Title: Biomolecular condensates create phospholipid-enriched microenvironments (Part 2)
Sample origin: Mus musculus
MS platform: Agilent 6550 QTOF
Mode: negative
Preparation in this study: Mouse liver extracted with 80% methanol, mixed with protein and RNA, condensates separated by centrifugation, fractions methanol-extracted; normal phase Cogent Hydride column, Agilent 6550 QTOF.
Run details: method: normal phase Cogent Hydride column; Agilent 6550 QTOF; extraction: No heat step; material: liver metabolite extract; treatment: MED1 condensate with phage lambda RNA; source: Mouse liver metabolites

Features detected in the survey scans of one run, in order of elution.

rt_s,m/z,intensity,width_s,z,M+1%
93,439.137,1.8e4,4,-,-
93,335.005,1.7e4,24,-,-
93,154.999,1.6e4,9,-,-
93,438.281,1.5e4,12,-,-
93,669.630,1.3e4,11,-,-
93,473.217,1.2e4,4,-,-
93,775.024,1.2e4,21,-,-
93,314.013,1.1e4,7,-,-
93,366.016,1.1e4,10,-,-
93,815.027,1.0e4,9,-,-
94,403.066,2.6e4,8,-,-
94,434.268,2.5e4,9,-,-
94,375.982,2.4e4,20,-,-
94,353.002,2.1e4,17,-,-
94,452.276,1.9e4,9,-,-
94,235.998,1.7e4,38,-,-
94,326.025,1.7e4,16,-,-
94,222.950,1.6e4,14,-,-
94,355.004,1.5e4,39,-,-
94,655.614,1.4e4,10,-,-
94,455.207,1.4e4,7,-,-
94,771.600,1.4e4,4,-,-
94,401.178,1.4e4,4,-,-
94,247.093,1.3e4,10,-,-
94,360.001,1.2e4,14,-,-
94,831.028,1.1e4,9,-,-
94,823.028,1.0e4,7,-,-
95,408.307,3.7e4,5,-,-
95,457.220,3.1e4,8,-,-
95,399.179,2.8e4,9,-,-
95,393.993,2.3e4,19,-,-
95,173.057,1.6e4,11,-,-
95,375.004,1.3e4,13,-,-
95,396.002,1.2e4,4,-,-
95,270.995,1.2e4,8,-,-
96,94.925,2.0e4,20,-,-
96,411.181,2.0e4,5,-,-
96,381.005,1.7e4,56,-,-
96,383.010,1.4e4,9,-,-
96,309.103,1.3e4,11,-,-
